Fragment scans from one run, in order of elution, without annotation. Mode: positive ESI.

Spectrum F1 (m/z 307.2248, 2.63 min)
307.226 | 100%; 305.156 | 17%; 230.956 | 9%; 302.027 | 5%; 106.983 | 5%; 225.030 | 4%; 190.053 | 4%; 132.087 | 4%; 243.219 | 4%; 305.208 | 4%; 133.866 | 3%; 176.974 | 3%; 153.947 | 3%; 261.218 | 3%

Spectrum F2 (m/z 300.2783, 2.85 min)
300.276 | 100%; 225.029 | 52%; 220.102 | 25%; 162.973 | 15%; 189.168 | 10%; 140.144 | 8%; 235.167 | 8%; 96.052 | 7%; 146.055 | 7%; 253.066 | 7%; 226.097 | 7%; 263.733 | 7%; 268.068 | 7%; 137.060 | 6%

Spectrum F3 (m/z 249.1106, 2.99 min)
249.110 | 100%; 247.132 | 3%; 168.991 | 3%; 173.129 | 2%; 147.086 | 2%; 165.077 | 2%; 145.099 | 2%; 119.093 | 2%; 133.061 | 2%; 212.106 | 2%; 83.090 | 2%; 111.081 | 2%; 212.950 | 2%; 230.161 | 2%

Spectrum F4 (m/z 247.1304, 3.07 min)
197.119 | 100%; 247.130 | 61%; 127.110 | 42%; 245.103 | 35%; 205.095 | 33%; 159.073 | 32%; 157.986 | 30%; 212.135 | 28%; 166.963 | 28%; 131.046 | 27%; 193.147 | 27%; 187.110 | 27%; 195.069 | 27%; 165.073 | 26%

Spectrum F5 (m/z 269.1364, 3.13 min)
269.135 | 100%; 267.119 | 28%; 206.205 | 8%; 123.116 | 7%; 109.101 | 7%; 227.092 | 7%; 223.138 | 7%; 229.207 | 7%; 255.147 | 7%; 155.107 | 6%; 158.051 | 6%; 167.043 | 6%; 160.049 | 6%; 201.062 | 6%

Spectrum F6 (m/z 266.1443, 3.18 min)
264.129 | 100%; 266.144 | 49%; 263.132 | 20%; 147.079 | 15%; 141.057 | 14%; 168.954 | 14%; 163.072 | 13%; 199.145 | 13%; 123.118 | 13%; 202.136 | 13%; 227.098 | 13%; 230.098 | 13%; 235.280 | 13%; 143.097 | 13%

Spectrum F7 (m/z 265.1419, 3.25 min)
265.141 | 100%; 263.123 | 13%; 263.162 | 8%; 197.055 | 6%; 135.118 | 6%; 223.953 | 6%; 227.054 | 5%; 149.094 | 4%; 163.010 | 4%; 219.105 | 4%; 221.198 | 4%; 163.111 | 3%; 133.066 | 3%; 241.066 | 3%

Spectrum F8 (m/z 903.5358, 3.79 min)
615.341 | 100%; 616.341 | 52%; 277.111 | 44%; 140.986 | 27%; 279.132 | 17%; 295.127 | 17%; 617.343 | 17%; 438.197 | 14%; 471.758 | 14%; 291.125 | 13%; 313.132 | 13%; 437.196 | 13%; 152.988 | 12%; 193.017 | 12%

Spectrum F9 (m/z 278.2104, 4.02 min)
278.210 | 100%; 186.060 | 7%; 233.154 | 7%; 249.114 | 7%; 209.093 | 6%; 199.974 | 6%; 222.134 | 6%; 132.965 | 6%; 214.985 | 6%; 197.021 | 5%; 171.051 | 5%; 193.105 | 5%; 217.197 | 5%; 237.048 | 5%

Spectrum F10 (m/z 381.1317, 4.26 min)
381.131 | 100%; 283.206 | 14%; 371.077 | 12%; 197.016 | 11%; 238.149 | 10%; 267.055 | 10%; 337.187 | 10%; 351.115 | 9%; 360.247 | 9%; 211.153 | 9%; 189.047 | 8%; 204.150 | 8%; 157.097 | 8%; 303.090 | 8%

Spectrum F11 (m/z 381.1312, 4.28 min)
381.131 | 100%; 379.243 | 8%; 325.209 | 7%; 378.234 | 7%; 221.110 | 6%; 363.203 | 5%; 149.065 | 4%; 303.190 | 4%; 175.112 | 4%; 313.218 | 4%; 161.128 | 4%; 151.108 | 4%; 274.182 | 4%; 204.102 | 4%

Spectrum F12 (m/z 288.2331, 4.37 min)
288.233 | 100%; 117.072 | 24%; 286.312 | 20%; 173.134 | 14%; 257.042 | 11%; 175.056 | 9%; 130.071 | 9%; 133.102 | 9%; 166.996 | 9%; 172.114 | 9%; 235.170 | 9%; 131.086 | 8%; 165.068 | 8%; 155.921 | 8%

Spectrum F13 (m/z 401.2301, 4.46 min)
401.228 | 100%; 399.217 | 27%; 177.093 | 15%; 234.149 | 13%; 262.148 | 13%; 399.301 | 11%; 312.088 | 11%; 187.107 | 10%; 159.077 | 10%; 219.181 | 10%; 378.146 | 9%; 279.098 | 9%; 131.049 | 9%; 289.118 | 9%

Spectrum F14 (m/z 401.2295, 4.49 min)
401.229 | 100%; 177.088 | 13%; 234.153 | 10%; 370.380 | 9%; 333.204 | 9%; 323.170 | 9%; 381.217 | 8%; 399.208 | 7%; 365.348 | 7%; 337.342 | 7%; 149.101 | 7%; 204.961 | 7%; 306.083 | 7%; 241.153 | 6%

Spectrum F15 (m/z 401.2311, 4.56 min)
401.226 | 100%; 262.145 | 25%; 399.210 | 22%; 120.080 | 19%; 234.149 | 17%; 177.048 | 12%; 109.106 | 11%; 321.132 | 11%; 341.209 | 11%; 147.081 | 10%; 370.982 | 10%; 289.196 | 10%; 360.696 | 9%; 344.966 | 9%

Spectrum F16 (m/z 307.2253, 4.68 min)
307.224 | 100%; 305.154 | 21%; 305.249 | 17%; 261.223 | 14%; 234.194 | 12%; 305.204 | 11%; 305.126 | 10%; 241.017 | 10%; 274.093 | 10%; 164.161 | 10%; 266.182 | 10%; 247.139 | 9%; 147.122 | 9%; 151.149 | 9%

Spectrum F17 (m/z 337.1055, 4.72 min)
337.105 | 100%; 291.193 | 12%; 198.093 | 10%; 332.052 | 10%; 289.182 | 9%; 321.261 | 8%; 294.110 | 8%; 335.185 | 8%; 207.172 | 8%; 107.045 | 7%; 183.064 | 7%; 184.916 | 7%; 261.111 | 7%; 289.006 | 7%

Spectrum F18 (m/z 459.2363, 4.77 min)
459.236 | 100%; 177.093 | 8%; 399.216 | 7%; 203.102 | 7%; 211.107 | 7%; 312.158 | 5%; 457.224 | 5%; 357.171 | 5%; 109.106 | 5%; 157.057 | 4%; 418.037 | 4%; 436.907 | 4%; 218.128 | 4%; 248.132 | 4%

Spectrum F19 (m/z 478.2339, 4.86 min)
478.235 | 100%; 401.229 | 19%; 415.228 | 9%; 475.231 | 9%; 476.404 | 8%; 429.018 | 7%; 291.132 | 6%; 372.147 | 6%; 377.179 | 6%; 327.207 | 6%; 279.091 | 6%; 380.856 | 6%; 397.252 | 5%; 398.195 | 5%

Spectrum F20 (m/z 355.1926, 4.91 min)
355.192 | 100%; 325.180 | 19%; 326.183 | 4%; 261.183 | 2%; 277.168 | 2%; 149.058 | 2%; 327.183 | 1%; 292.198 | 1%; 337.190 | 1%; 215.145 | 1%; 99.999 | 1%; 111.056 | 1%; 278.173 | 1%; 251.031 | 1%

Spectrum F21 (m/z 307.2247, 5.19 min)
307.224 | 100%; 305.164 | 14%; 163.074 | 7%; 222.185 | 7%; 187.166 | 6%; 129.067 | 6%; 213.991 | 6%; 304.234 | 6%; 166.863 | 5%; 241.923 | 5%; 305.120 | 5%; 277.143 | 5%; 268.061 | 5%; 289.182 | 5%

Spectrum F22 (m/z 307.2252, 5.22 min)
307.224 | 100%; 305.159 | 14%; 125.129 | 9%; 248.139 | 8%; 228.218 | 8%; 129.928 | 8%; 131.085 | 8%; 138.980 | 8%; 207.092 | 7%; 127.112 | 7%; 223.171 | 7%; 105.034 | 7%; 145.099 | 6%; 147.115 | 6%

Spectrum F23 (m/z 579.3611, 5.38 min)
579.363 | 100%; 301.175 | 82%; 323.221 | 75%; 321.128 | 55%; 325.200 | 31%; 322.135 | 22%; 562.332 | 20%; 321.183 | 14%; 576.340 | 12%; 321.008 | 11%; 323.145 | 11%; 302.173 | 11%; 152.049 | 11%; 189.170 | 11%

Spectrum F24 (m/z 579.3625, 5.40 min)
301.175 | 100%; 579.361 | 58%; 321.132 | 35%; 323.217 | 30%; 302.179 | 25%; 562.329 | 20%; 322.138 | 16%; 321.182 | 12%; 325.195 | 11%; 324.221 | 11%; 326.192 | 11%; 546.334 | 10%; 279.193 | 10%; 322.268 | 9%

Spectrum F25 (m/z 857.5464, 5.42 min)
301.174 | 100%; 857.544 | 28%; 302.178 | 15%; 579.360 | 8%; 303.177 | 3%; 551.368 | 3%; 580.362 | 3%; 295.165 | 3%; 581.379 | 2%

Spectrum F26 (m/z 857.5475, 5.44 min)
301.176 | 100%; 857.544 | 34%; 302.179 | 16%; 579.361 | 9%; 580.368 | 4%; 600.201 | 3%; 303.180 | 2%; 343.104 | 2%

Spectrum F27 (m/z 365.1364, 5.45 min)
365.137 | 100%; 363.252 | 13%; 363.208 | 8%; 157.057 | 8%; 167.107 | 8%; 149.060 | 8%; 279.186 | 8%; 301.173 | 8%; 229.154 | 7%; 249.146 | 7%; 339.063 | 7%; 319.138 | 7%; 243.045 | 7%; 120.994 | 7%

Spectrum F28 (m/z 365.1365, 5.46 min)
365.135 | 100%; 362.265 | 12%; 111.056 | 8%; 253.190 | 7%; 271.107 | 7%; 363.213 | 7%; 319.263 | 7%; 363.252 | 7%; 247.158 | 7%; 306.300 | 7%; 363.139 | 7%; 258.196 | 6%; 312.201 | 6%; 363.172 | 6%

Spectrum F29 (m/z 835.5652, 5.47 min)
301.176 | 100%; 579.361 | 66%; 580.365 | 20%; 302.178 | 14%; 581.367 | 4%; 303.178 | 4%

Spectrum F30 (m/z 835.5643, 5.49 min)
301.176 | 100%; 579.363 | 60%; 580.366 | 18%; 302.178 | 17%; 581.367 | 3%

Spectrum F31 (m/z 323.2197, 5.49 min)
323.222 | 100%; 275.206 | 12%; 321.258 | 9%; 321.230 | 8%; 321.128 | 8%; 186.987 | 6%; 137.063 | 6%; 207.087 | 6%; 280.195 | 5%; 91.054 | 5%; 210.166 | 5%; 195.138 | 5%; 279.225 | 5%; 111.044 | 5%

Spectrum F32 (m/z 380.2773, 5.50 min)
279.193 | 100%; 380.280 | 61%; 362.265 | 22%; 330.239 | 17%; 301.172 | 17%; 280.197 | 16%; 206.117 | 14%; 263.138 | 11%; 212.121 | 10%; 331.249 | 10%; 332.263 | 10%; 160.097 | 9%; 203.863 | 8%; 115.073 | 8%

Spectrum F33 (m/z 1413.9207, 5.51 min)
857.550 | 100%; 858.548 | 91%; 579.363 | 49%; 1413.908 | 26%; 580.364 | 24%; 859.554 | 22%; 301.178 | 18%; 1131.711 | 13%; 1408.902 | 11%; 1129.727 | 11%; 853.522 | 8%; 1207.801 | 6%; 1376.684 | 6%; 581.360 | 6%

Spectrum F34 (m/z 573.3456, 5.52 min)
317.150 | 100%; 319.137 | 47%; 571.333 | 18%; 318.154 | 15%; 321.132 | 14%; 570.341 | 13%; 280.110 | 9%; 320.144 | 9%; 321.244 | 7%; 349.176 | 7%; 279.192 | 6%; 322.137 | 6%; 543.307 | 6%; 320.255 | 6%

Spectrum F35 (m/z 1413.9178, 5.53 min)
857.544 | 100%; 858.541 | 65%; 579.363 | 55%; 580.362 | 26%; 1413.918 | 23%; 859.539 | 18%; 1129.722 | 16%; 581.365 | 15%; 301.170 | 14%; 1130.714 | 13%; 860.559 | 9%; 1131.741 | 8%; 1135.741 | 8%; 853.544 | 7%

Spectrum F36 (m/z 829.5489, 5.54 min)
573.343 | 100%; 301.175 | 52%; 579.360 | 31%; 574.346 | 22%; 575.351 | 11%; 313.134 | 4%; 571.316 | 3%; 829.537 | 3%; 577.338 | 3%; 557.382 | 2%; 576.337 | 2%; 269.131 | 2%; 580.359 | 2%

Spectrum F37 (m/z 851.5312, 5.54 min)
301.175 | 100%; 573.342 | 71%; 595.333 | 43%; 851.529 | 40%; 317.149 | 26%; 574.347 | 20%; 595.393 | 10%; 596.338 | 10%; 361.119 | 9%; 295.158 | 9%; 593.306 | 9%; 302.180 | 9%; 313.170 | 9%; 551.380 | 8%

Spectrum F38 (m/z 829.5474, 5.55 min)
573.344 | 100%; 574.347 | 39%; 301.175 | 33%; 579.362 | 30%; 575.347 | 5%; 541.326 | 3%; 577.334 | 3%; 576.349 | 3%; 575.392 | 3%; 319.142 | 3%; 575.179 | 3%; 503.181 | 3%; 469.259 | 2%; 545.320 | 2%

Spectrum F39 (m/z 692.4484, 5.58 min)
301.176 | 100%; 436.241 | 36%; 279.189 | 21%; 437.250 | 21%; 302.181 | 16%; 135.117 | 12%; 353.266 | 10%; 391.242 | 10%; 359.212 | 10%; 574.340 | 10%; 612.273 | 10%; 638.200 | 10%; 407.280 | 10%; 674.391 | 10%

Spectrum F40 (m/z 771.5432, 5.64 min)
396.250 | 100%; 397.257 | 20%; 414.257 | 19%; 380.276 | 14%; 398.266 | 12%; 415.272 | 11%; 199.094 | 11%; 366.243 | 10%; 244.092 | 9%; 471.225 | 7%; 341.173 | 7%; 367.253 | 7%; 400.217 | 7%; 165.114 | 7%

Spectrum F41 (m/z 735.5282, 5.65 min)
396.252 | 100%; 362.265 | 28%; 397.256 | 24%; 398.264 | 22%; 380.276 | 20%; 364.283 | 18%; 363.244 | 15%; 317.197 | 13%; 349.192 | 11%; 361.261 | 10%; 338.832 | 9%; 301.172 | 8%; 210.105 | 8%; 280.157 | 7%

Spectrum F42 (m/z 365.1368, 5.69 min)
365.136 | 100%; 363.250 | 39%; 362.260 | 7%; 279.197 | 4%; 158.163 | 3%; 139.118 | 3%; 234.088 | 3%; 275.195 | 3%; 257.154 | 3%; 174.075 | 3%; 243.101 | 2%; 246.092 | 2%; 335.680 | 2%; 201.158 | 2%

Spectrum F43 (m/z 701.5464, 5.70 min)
365.139 | 100%; 362.265 | 84%; 363.264 | 38%; 366.141 | 26%; 364.271 | 24%; 363.254 | 21%; 361.233 | 19%; 177.098 | 17%; 365.258 | 14%; 637.304 | 13%; 359.224 | 12%; 280.188 | 12%; 233.041 | 11%; 344.842 | 11%

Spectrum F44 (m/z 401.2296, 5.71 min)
401.229 | 100%; 399.292 | 16%; 399.202 | 15%; 340.193 | 12%; 146.060 | 11%; 199.066 | 10%; 332.214 | 10%; 363.977 | 10%; 299.163 | 10%; 133.100 | 10%; 313.163 | 10%; 342.220 | 10%; 169.013 | 10%; 110.062 | 9%

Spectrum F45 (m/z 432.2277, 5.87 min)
432.229 | 100%; 365.134 | 8%; 430.239 | 7%; 214.169 | 3%; 364.255 | 3%; 365.902 | 3%; 429.323 | 3%; 325.201 | 3%; 272.147 | 3%; 303.195 | 3%; 332.111 | 3%; 103.055 | 3%; 231.108 | 3%; 426.270 | 3%

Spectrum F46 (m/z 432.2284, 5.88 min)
432.229 | 100%; 365.134 | 5%; 425.908 | 2%; 326.056 | 1%; 353.158 | 1%; 387.179 | 1%; 373.193 | 1%; 187.036 | 1%; 363.169 | 1%; 258.058 | 1%; 319.363 | 1%; 390.196 | 1%; 375.192 | 1%; 216.213 | 1%

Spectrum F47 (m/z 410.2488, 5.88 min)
378.221 | 100%; 155.026 | 75%; 379.223 | 62%; 380.219 | 40%; 157.023 | 23%; 410.244 | 20%; 172.052 | 19%; 154.040 | 16%; 156.033 | 11%; 189.161 | 11%; 381.221 | 9%; 301.173 | 8%; 118.068 | 7%; 230.929 | 7%

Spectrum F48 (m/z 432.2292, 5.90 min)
432.229 | 100%; 365.135 | 1%

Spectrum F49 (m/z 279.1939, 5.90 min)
279.194 | 100%; 277.217 | 5%; 277.138 | 4%; 277.178 | 4%; 117.008 | 3%; 137.132 | 3%; 217.103 | 3%; 263.137 | 3%; 119.974 | 3%; 222.051 | 3%; 248.035 | 3%; 161.098 | 3%; 249.023 | 3%; 195.090 | 3%

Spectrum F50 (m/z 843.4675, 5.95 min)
432.227 | 100%; 434.224 | 37%; 433.230 | 33%; 435.228 | 9%; 436.227 | 2%

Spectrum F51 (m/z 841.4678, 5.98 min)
432.228 | 100%; 434.226 | 28%; 433.230 | 20%; 435.229 | 5%

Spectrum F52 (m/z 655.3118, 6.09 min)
655.311 | 100%; 595.288 | 27%; 535.268 | 12%; 627.286 | 9%; 596.303 | 8%; 301.179 | 8%; 609.275 | 8%; 362.941 | 7%; 355.248 | 7%; 612.742 | 7%; 357.186 | 6%; 424.787 | 6%; 524.233 | 6%; 577.296 | 6%

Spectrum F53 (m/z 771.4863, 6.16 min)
771.485 | 100%; 361.235 | 14%; 362.240 | 12%; 453.239 | 10%; 361.203 | 9%; 429.265 | 9%; 136.974 | 9%; 293.166 | 9%; 576.736 | 9%; 365.125 | 8%; 433.043 | 8%; 729.138 | 8%; 307.185 | 8%; 145.061 | 8%

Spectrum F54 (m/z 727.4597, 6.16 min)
727.457 | 100%; 365.136 | 9%; 361.232 | 9%; 293.203 | 9%; 690.257 | 9%; 100.079 | 9%; 680.872 | 9%; 641.339 | 9%; 373.262 | 8%; 393.272 | 8%; 187.115 | 7%; 223.980 | 7%; 387.222 | 7%; 571.667 | 7%

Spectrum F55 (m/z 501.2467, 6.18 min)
501.243 | 100%; 219.095 | 20%; 498.505 | 9%; 226.955 | 9%; 246.133 | 8%; 301.168 | 8%; 323.094 | 8%; 186.074 | 8%; 336.904 | 8%; 167.143 | 8%; 231.095 | 8%; 441.215 | 8%; 135.119 | 7%; 352.205 | 7%

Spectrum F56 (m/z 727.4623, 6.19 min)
727.457 | 100%; 305.124 | 12%; 362.240 | 11%; 226.954 | 11%; 252.199 | 10%; 400.751 | 10%; 96.054 | 10%; 500.676 | 10%; 724.272 | 9%; 301.899 | 9%; 565.753 | 9%; 386.241 | 9%; 229.109 | 8%; 109.062 | 8%

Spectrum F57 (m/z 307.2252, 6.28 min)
307.223 | 100%; 305.158 | 15%; 296.316 | 8%; 204.930 | 8%; 305.244 | 8%; 179.973 | 7%; 242.807 | 7%; 109.101 | 7%; 75.004 | 7%; 278.712 | 6%; 291.063 | 6%; 140.115 | 6%; 286.936 | 6%; 239.130 | 6%

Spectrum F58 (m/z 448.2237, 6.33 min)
448.223 | 100%; 341.247 | 1%; 415.320 | 1%; 247.008 | 1%; 339.187 | 1%; 367.208 | 1%; 378.160 | 1%; 193.003 | 1%; 199.114 | 1%; 273.968 | 1%; 417.257 | 1%; 315.193 | 1%; 359.827 | 1%; 377.191 | 1%

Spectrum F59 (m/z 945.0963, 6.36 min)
485.041 | 100%; 483.044 | 92%; 447.068 | 91%; 449.064 | 56%; 484.046 | 35%; 487.041 | 22%; 486.042 | 17%; 450.067 | 17%; 448.069 | 16%; 451.062 | 12%; 488.043 | 6%; 206.998 | 5%; 389.109 | 5%; 241.087 | 4%

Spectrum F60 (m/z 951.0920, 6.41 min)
485.042 | 100%; 449.064 | 87%; 487.040 | 86%; 486.046 | 43%; 447.067 | 39%; 451.061 | 36%; 450.067 | 31%; 483.045 | 28%; 488.042 | 22%; 448.070 | 20%; 489.036 | 17%; 484.045 | 17%; 452.072 | 7%; 490.035 | 6%

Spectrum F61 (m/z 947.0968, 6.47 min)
447.064 | 100%; 483.043 | 83%; 485.039 | 79%; 449.063 | 60%; 487.034 | 49%; 486.041 | 42%; 484.047 | 39%; 448.067 | 36%; 450.069 | 31%; 451.064 | 20%; 389.114 | 16%; 488.044 | 11%; 241.077 | 10%; 485.250 | 10%

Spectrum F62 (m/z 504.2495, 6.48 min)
504.247 | 100%; 184.032 | 44%; 443.152 | 26%; 219.105 | 26%; 381.221 | 24%; 210.119 | 22%; 188.080 | 21%; 207.000 | 21%; 226.205 | 21%; 279.192 | 21%; 321.129 | 21%; 368.895 | 21%; 155.065 | 21%; 454.210 | 20%

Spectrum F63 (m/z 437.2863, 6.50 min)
434.227 | 100%; 435.228 | 58%; 350.206 | 12%; 309.205 | 11%; 390.241 | 10%; 310.179 | 8%; 418.271 | 7%; 311.185 | 5%; 437.289 | 5%; 185.082 | 4%; 391.242 | 4%; 351.211 | 4%; 338.212 | 3%; 326.204 | 3%

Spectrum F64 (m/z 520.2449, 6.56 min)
520.244 | 100%; 149.067 | 3%; 386.200 | 2%; 386.161 | 2%; 414.194 | 2%; 398.838 | 2%; 246.102 | 2%; 244.099 | 2%; 443.250 | 2%; 488.254 | 2%; 218.122 | 2%; 183.046 | 2%; 498.497 | 2%; 468.247 | 2%

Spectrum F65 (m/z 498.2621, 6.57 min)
466.237 | 100%; 468.234 | 32%; 467.234 | 27%; 147.041 | 27%; 183.024 | 21%; 164.070 | 20%; 432.230 | 15%; 498.255 | 14%; 495.564 | 13%; 242.062 | 12%; 200.047 | 12%; 155.025 | 11%; 380.218 | 11%; 433.226 | 11%

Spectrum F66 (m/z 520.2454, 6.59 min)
520.245 | 100%; 228.820 | 1%; 465.297 | 1%; 380.216 | 1%; 495.843 | 1%; 412.372 | 1%; 456.257 | 1%; 517.746 | 1%; 480.706 | 1%; 513.827 | 1%; 257.055 | 1%; 372.252 | 1%; 380.251 | 1%; 477.704 | 1%

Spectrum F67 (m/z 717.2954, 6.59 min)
717.294 | 100%; 657.274 | 32%; 595.287 | 11%; 623.285 | 9%; 658.284 | 7%; 432.225 | 7%; 596.289 | 7%; 622.308 | 6%; 594.280 | 6%; 578.348 | 5%; 635.874 | 5%; 673.327 | 5%; 338.103 | 5%; 464.177 | 5%

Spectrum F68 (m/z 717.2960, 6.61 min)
717.295 | 100%; 657.281 | 13%; 623.280 | 7%; 658.280 | 7%; 596.304 | 6%; 690.258 | 5%; 535.269 | 5%; 620.295 | 4%; 563.276 | 4%; 639.317 | 3%; 569.225 | 3%; 595.289 | 3%; 619.287 | 3%; 594.269 | 3%

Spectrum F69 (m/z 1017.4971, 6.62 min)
520.243 | 100%; 521.250 | 36%; 522.245 | 25%; 523.245 | 9%; 524.243 | 5%; 425.247 | 3%; 226.948 | 3%; 519.913 | 3%; 743.081 | 3%; 376.052 | 3%; 830.974 | 3%; 900.385 | 3%; 314.036 | 2%; 817.216 | 2%

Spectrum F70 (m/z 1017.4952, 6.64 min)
520.243 | 100%; 522.245 | 33%; 521.250 | 27%; 523.248 | 16%; 442.265 | 5%; 149.104 | 5%; 412.280 | 5%; 982.618 | 5%; 770.250 | 5%; 965.988 | 5%; 216.930 | 5%; 370.132 | 5%; 449.776 | 5%; 496.366 | 4%

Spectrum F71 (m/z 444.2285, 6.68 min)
444.226 | 100%; 408.243 | 7%; 409.258 | 5%; 323.202 | 4%; 441.268 | 4%; 225.188 | 4%; 313.221 | 4%; 433.241 | 3%; 397.149 | 3%; 343.673 | 3%; 129.067 | 3%; 195.154 | 3%; 280.986 | 3%; 303.772 | 3%

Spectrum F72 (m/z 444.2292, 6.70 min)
444.228 | 100%; 407.241 | 1%; 376.224 | 1%; 187.032 | 1%; 408.251 | 1%; 409.253 | 1%; 264.100 | 1%; 441.271 | 1%; 392.207 | 1%; 252.006 | 1%; 337.664 | 1%; 243.135 | 1%; 382.707 | 1%; 363.184 | 1%

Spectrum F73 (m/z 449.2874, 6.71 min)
446.225 | 100%; 447.231 | 41%; 449.288 | 32%; 212.082 | 7%; 176.117 | 6%; 163.102 | 6%; 107.049 | 5%; 447.116 | 5%; 383.174 | 5%; 390.246 | 5%; 441.913 | 5%; 267.117 | 5%; 133.981 | 5%; 188.085 | 5%

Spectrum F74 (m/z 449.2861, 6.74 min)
446.226 | 100%; 447.227 | 69%; 449.287 | 20%; 447.294 | 11%; 447.332 | 6%; 259.027 | 5%; 369.228 | 5%; 107.086 | 5%; 427.042 | 5%; 253.101 | 5%; 325.164 | 5%; 430.735 | 5%; 139.027 | 4%; 237.094 | 4%

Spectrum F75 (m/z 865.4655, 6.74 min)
444.228 | 100%; 445.230 | 30%; 446.225 | 26%; 447.226 | 14%; 443.243 | 2%

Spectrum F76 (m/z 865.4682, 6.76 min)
444.227 | 100%; 446.223 | 29%; 445.230 | 24%; 447.229 | 6%; 408.250 | 4%; 448.225 | 3%

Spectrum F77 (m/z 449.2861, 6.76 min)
446.225 | 100%; 447.227 | 66%; 449.288 | 19%; 310.914 | 5%; 388.180 | 4%; 262.714 | 4%; 280.199 | 4%; 377.665 | 4%; 408.247 | 4%; 274.152 | 3%; 279.161 | 3%; 363.270 | 3%; 251.122 | 3%; 447.288 | 3%

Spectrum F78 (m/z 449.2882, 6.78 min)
446.227 | 100%; 447.227 | 46%; 209.064 | 6%; 402.266 | 6%; 215.111 | 5%; 354.246 | 5%; 118.122 | 5%; 324.171 | 5%; 449.287 | 5%; 313.221 | 5%; 323.193 | 5%; 372.716 | 5%; 146.076 | 5%; 121.099 | 4%

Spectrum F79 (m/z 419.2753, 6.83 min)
390.219 | 100%; 148.073 | 30%; 131.049 | 24%; 391.220 | 19%; 189.160 | 11%; 184.051 | 10%; 109.097 | 10%; 167.028 | 8%; 219.128 | 8%; 163.079 | 7%; 279.201 | 7%; 217.164 | 7%; 287.155 | 7%; 384.126 | 7%

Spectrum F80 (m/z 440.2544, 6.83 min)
408.242 | 100%; 438.230 | 75%; 373.731 | 64%; 210.050 | 63%; 213.136 | 61%; 393.201 | 60%; 412.170 | 60%; 383.217 | 57%; 437.140 | 55%; 148.073 | 53%; 202.062 | 53%; 187.109 | 52%; 185.030 | 51%; 314.173 | 51%

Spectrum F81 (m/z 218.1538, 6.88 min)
200.121 | 100%; 209.132 | 83%; 184.110 | 83%; 193.116 | 54%; 158.081 | 40%; 185.115 | 30%; 105.069 | 29%; 165.032 | 29%; 182.844 | 28%; 109.000 | 27%; 160.988 | 27%; 148.989 | 26%; 163.011 | 26%; 206.197 | 25%

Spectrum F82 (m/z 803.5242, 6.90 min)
444.240 | 100%; 382.271 | 43%; 445.242 | 37%; 383.273 | 20%; 398.237 | 14%; 416.245 | 7%; 384.294 | 7%; 366.201 | 5%; 412.219 | 5%; 444.301 | 5%; 448.239 | 5%; 446.232 | 5%; 443.239 | 5%; 621.477 | 4%

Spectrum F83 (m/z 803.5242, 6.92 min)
444.242 | 100%; 382.272 | 29%; 445.245 | 28%; 446.250 | 12%; 398.239 | 12%; 383.273 | 10%; 447.241 | 6%; 384.281 | 6%; 384.215 | 5%; 803.524 | 5%; 446.286 | 4%; 399.240 | 4%; 443.226 | 4%; 141.095 | 4%

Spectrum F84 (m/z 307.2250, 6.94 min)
307.224 | 100%; 305.154 | 7%; 151.117 | 4%; 137.137 | 4%; 135.082 | 3%; 175.077 | 3%; 81.033 | 3%; 268.298 | 3%; 197.024 | 3%; 184.864 | 3%; 264.164 | 3%; 291.155 | 3%; 297.135 | 3%; 131.082 | 3%

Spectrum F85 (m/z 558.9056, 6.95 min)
379.261 | 100%; 379.761 | 36%; 363.249 | 10%; 347.740 | 8%; 445.228 | 8%; 105.073 | 8%; 384.753 | 7%; 344.718 | 7%; 203.158 | 7%; 184.105 | 7%; 520.238 | 7%; 173.105 | 6%; 480.203 | 6%; 380.266 | 6%

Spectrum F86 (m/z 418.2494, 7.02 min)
418.248 | 100%; 348.287 | 50%; 349.292 | 23%; 307.232 | 22%; 105.069 | 15%; 350.301 | 12%; 351.247 | 11%; 229.160 | 10%; 185.063 | 8%; 237.174 | 8%; 369.825 | 8%; 315.120 | 8%; 372.198 | 8%; 109.050 | 8%

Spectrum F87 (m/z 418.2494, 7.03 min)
418.250 | 100%; 348.288 | 29%; 349.290 | 15%; 90.983 | 5%; 376.079 | 4%; 325.115 | 4%; 190.125 | 4%; 269.242 | 4%; 313.211 | 4%; 352.351 | 4%; 149.135 | 4%; 381.195 | 4%; 122.070 | 4%; 399.312 | 4%

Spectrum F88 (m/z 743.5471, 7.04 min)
348.289 | 100%; 418.250 | 80%; 420.247 | 33%; 349.292 | 30%; 419.254 | 25%; 421.247 | 11%; 382.272 | 11%; 421.293 | 4%; 294.283 | 3%; 326.305 | 3%; 383.275 | 3%; 384.275 | 3%; 418.665 | 3%; 350.294 | 3%

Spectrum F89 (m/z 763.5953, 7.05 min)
348.285 | 100%; 438.299 | 60%; 349.291 | 29%; 350.206 | 26%; 310.180 | 22%; 439.302 | 22%; 298.178 | 14%; 350.292 | 13%; 420.243 | 11%; 269.173 | 10%; 351.214 | 9%; 382.267 | 7%; 420.281 | 7%; 211.078 | 6%

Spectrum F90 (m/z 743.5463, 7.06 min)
348.288 | 100%; 418.249 | 70%; 349.290 | 34%; 420.245 | 34%; 419.251 | 26%; 382.271 | 16%; 421.247 | 13%; 383.274 | 7%; 350.298 | 5%; 422.316 | 3%; 327.316 | 3%; 209.860 | 3%; 337.182 | 2%; 349.844 | 2%

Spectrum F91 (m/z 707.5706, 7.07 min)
382.272 | 100%; 383.275 | 31%; 348.286 | 28%; 349.294 | 11%; 384.276 | 5%; 310.177 | 3%; 418.254 | 3%; 420.244 | 3%; 348.231 | 2%; 703.455 | 2%; 338.114 | 2%

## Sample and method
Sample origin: Cyanobacteria
MS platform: maXis
Study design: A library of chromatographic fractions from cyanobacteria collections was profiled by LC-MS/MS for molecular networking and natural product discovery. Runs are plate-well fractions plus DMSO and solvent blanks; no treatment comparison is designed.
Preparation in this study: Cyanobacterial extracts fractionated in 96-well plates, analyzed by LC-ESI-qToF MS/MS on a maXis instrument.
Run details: method: LC-ESI-qToF MS/MS, maXis
Study: Cyanobacteria
Repository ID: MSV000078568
